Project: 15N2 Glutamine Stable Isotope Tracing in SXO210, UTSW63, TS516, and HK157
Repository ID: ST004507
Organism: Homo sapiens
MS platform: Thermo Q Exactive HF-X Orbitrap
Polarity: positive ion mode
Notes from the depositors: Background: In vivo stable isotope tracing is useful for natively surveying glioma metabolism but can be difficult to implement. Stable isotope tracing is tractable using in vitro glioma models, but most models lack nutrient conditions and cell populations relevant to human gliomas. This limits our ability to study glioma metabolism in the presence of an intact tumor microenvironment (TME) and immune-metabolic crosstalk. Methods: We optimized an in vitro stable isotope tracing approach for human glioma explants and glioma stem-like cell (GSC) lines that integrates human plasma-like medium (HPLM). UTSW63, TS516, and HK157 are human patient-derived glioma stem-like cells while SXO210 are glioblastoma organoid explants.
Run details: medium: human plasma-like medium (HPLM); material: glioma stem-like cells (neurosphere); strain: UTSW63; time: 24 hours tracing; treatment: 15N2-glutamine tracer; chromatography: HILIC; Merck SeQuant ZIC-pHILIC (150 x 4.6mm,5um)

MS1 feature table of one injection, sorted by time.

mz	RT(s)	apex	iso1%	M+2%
222.083	132	3.3e4	-	-
817.575	132	3.1e4	-	-
297.081	132	2.8e4	-	-
123.049	133	1.2e5	-	-
304.329	133	6.6e4	-	-
135.101	133	5.0e4	-	-
115.050	133	4.6e4	-	-
138.066	133	4.3e4	-	-
116.106	133	4.1e4	-	-
813.541	133	4.0e4	-	-
304.282	133	3.5e4	-	-
240.881	133	3.1e4	-	-
237.114	134	2.9e4	-	-
299.092	134	2.4e4	-	-
235.079	134	2.3e4	-	-
209.012	135	1.6e5	-	-
208.020	135	4.2e4	-	-
768.587	136	3.2e4	-	-
121.101	136	2.4e4	-	-
112.075	136	2.3e4	-	-
757.553	137	3.9e4	-	-
279.091	137	3.5e4	-	-
149.059	137	2.7e4	-	-
313.365	137	2.3e4	-	-
115.086	137	2.3e4	-	-
96.080	137	1.9e4	-	-
178.985	139	6.4e4	-	-
383.216	139	3.1e4	-	-
211.010	139	2.3e4	-	-
655.562	139	2.1e4	-	-
75.056	140	5.5e4	-	-
128.107	140	3.9e4	-	-
75.067	140	3.7e4	-	-
663.450	140	3.4e4	-	-
700.523	140	3.0e4	-	-
83.074	140	2.0e4	-	-
146.081	141	4.3e4	-	-
113.059	141	3.6e4	-	-
486.291	141	3.1e4	-	-
419.313	141	3.0e4	-	-
262.863	141	2.9e4	-	-
300.859	141	2.1e4	-	-
361.272	141	2.0e4	-	-
564.504	141	2.0e4	-	-
194.997	142	1.1e5	-	-
216.978	142	4.5e4	-	-
214.252	142	3.6e4	-	-
156.990	142	3.0e4	-	-
227.211	142	2.8e4	-	-
838.555	142	2.7e4	-	-
526.428	142	2.5e4	-	-
781.552	142	2.2e4	-	-
834.595	142	2.1e4	-	-
202.216	142	2.1e4	-	-
169.001	143	4.4e4	-	-
773.622	143	3.7e4	-	-
159.112	143	3.0e4	-	-
502.313	144	2.9e4	-	-
796.582	144	2.6e4	-	-
748.613	144	2.6e4	-	-
250.987	146	3.9e4	-	-
313.174	146	3.3e4	-	-
313.328	146	2.7e4	-	-
212.100	146	2.7e4	-	-
94.065	146	2.0e4	-	-
117.065	146	1.9e4	-	-
304.202	147	7.0e4	-	-
256.299	147	3.7e4	-	-
209.988	147	2.0e4	-	-
701.555	147	1.9e4	-	-
415.209	148	3.8e4	-	-
110.060	148	3.4e4	-	-
729.586	148	3.3e4	-	-
129.102	148	3.0e4	-	-
97.064	148	2.6e4	-	-
337.272	148	1.9e4	-	-
136.021	149	9.6e4	-	-
304.289	149	8.9e4	-	-
232.952	149	4.4e4	-	-
145.097	149	3.4e4	-	-
93.021	149	3.3e4	-	-
225.962	149	3.3e4	-	-
214.098	149	2.0e4	-	-
186.221	150	2.9e4	-	-
372.100	150	2.7e4	-	-
156.138	150	2.3e4	-	-
227.211	151	2.4e4	-	-
232.065	153	3.1e4	-	-
198.185	153	2.9e4	-	-
181.014	153	2.5e4	-	-
98.060	153	2.4e4	-	-
341.303	153	2.4e4	-	-
405.198	153	2.1e4	-	-
213.094	153	1.9e4	-	-
358.366	154	2.6e4	-	-
703.543	154	2.5e4	-	-
226.054	154	2.2e4	-	-
98.071	154	2.2e4	-	-
127.061	155	3.5e4	-	-
123.091	155	2.4e4	-	-
304.328	156	2.5e4	-	-
93.070	156	2.0e4	-	-
148.096	157	2.3e5	-	-
226.903	157	2.7e4	-	-
300.352	157	2.4e4	-	-
158.173	157	2.3e4	-	-
101.071	158	1.8e5	-	-
767.537	158	2.4e4	-	-
194.005	158	2.4e4	-	-
76.075	158	2.1e4	-	-
168.096	158	2.1e4	-	-
139.050	158	2.0e4	-	-
144.982	160	1.8e5	-	-
216.941	160	4.0e4	-	-
192.138	160	2.8e4	-	-
727.543	160	2.2e4	-	-
210.027	160	2.1e4	-	-
300.962	160	2.1e4	-	-
146.980	161	8.9e4	-	-
212.100	161	3.0e4	-	-
575.500	161	2.9e4	-	-
211.010	161	2.7e4	-	-
98.071	161	2.7e4	-	-
246.889	161	2.5e4	-	-
167.986	161	2.5e4	-	-
75.057	161	2.4e4	-	-
85.039	161	2.4e4	-	-
173.078	161	2.3e4	-	-
322.076	161	2.2e4	-	-
198.951	161	2.1e4	-	-
167.092	162	1.7e5	-	-
771.569	162	2.6e4	-	-
230.957	163	8.3e4	-	-
725.528	163	2.0e4	-	-
186.112	163	1.9e4	-	-
152.948	164	2.7e4	-	-
184.144	164	2.0e4	-	-
214.983	165	1.2e5	-	-
257.999	165	9.9e4	-	-
320.293	165	8.1e4	24	-
198.148	165	5.7e4	-	-
268.103	165	3.0e4	-	-
285.093	165	2.5e4	-	-
202.216	165	2.3e4	-	-
843.590	165	2.1e4	-	-
314.145	167	2.2e4	-	-
526.429	167	2.2e4	-	-
798.595	167	2.1e4	-	-
170.153	167	2.1e4	-	-
549.486	167	2.1e4	-	-
250.177	167	1.9e4	-	-
448.114	168	3.7e4	-	-
259.128	168	2.9e4	-	-
341.304	168	2.0e4	-	-
235.118	169	3.8e4	-	-
118.064	169	2.9e4	-	-
167.154	169	2.5e4	-	-
315.344	169	2.4e4	-	-
700.524	169	2.0e4	-	-
223.117	170	2.9e4	-	-
757.552	170	1.8e4	-	-
121.101	171	2.7e4	-	-
719.575	171	2.2e4	-	-
117.065	173	3.2e4	-	-
275.276	173	2.5e4	-	-
729.558	173	2.2e4	-	-
138.091	173	1.9e4	-	-
150.026	173	1.9e4	-	-
137.065	173	1.9e4	-	-
118.065	174	3.2e4	-	-
180.981	174	1.8e4	-	-
154.122	175	2.3e4	-	-
141.912	175	2.2e4	-	-
482.403	175	2.0e4	-	-
245.098	176	6.5e4	-	-
304.200	176	3.5e4	-	-
156.076	176	2.5e4	-	-
575.501	176	2.3e4	-	-
391.282	176	2.0e4	-	-
310.309	176	1.9e4	-	-
246.889	177	2.3e4	-	-
114.055	177	2.2e4	-	-
119.126	177	2.0e4	-	-
815.558	177	2.0e4	-	-
244.093	177	1.9e4	-	-
127.086	177	1.9e4	-	-
242.077	178	5.6e4	-	-
114.893	178	2.6e4	-	-
76.075	178	2.3e4	-	-
158.173	178	2.1e4	-	-
230.988	178	2.0e4	-	-
152.070	180	1.6e5	-	-
106.086	180	1.0e5	-	-
168.065	180	7.0e4	-	-
228.268	180	4.0e4	-	-
124.075	180	2.9e4	-	-
216.159	180	2.7e4	-	-
211.136	180	2.4e4	-	-
212.152	180	2.3e4	-	-
838.556	180	2.3e4	-	-
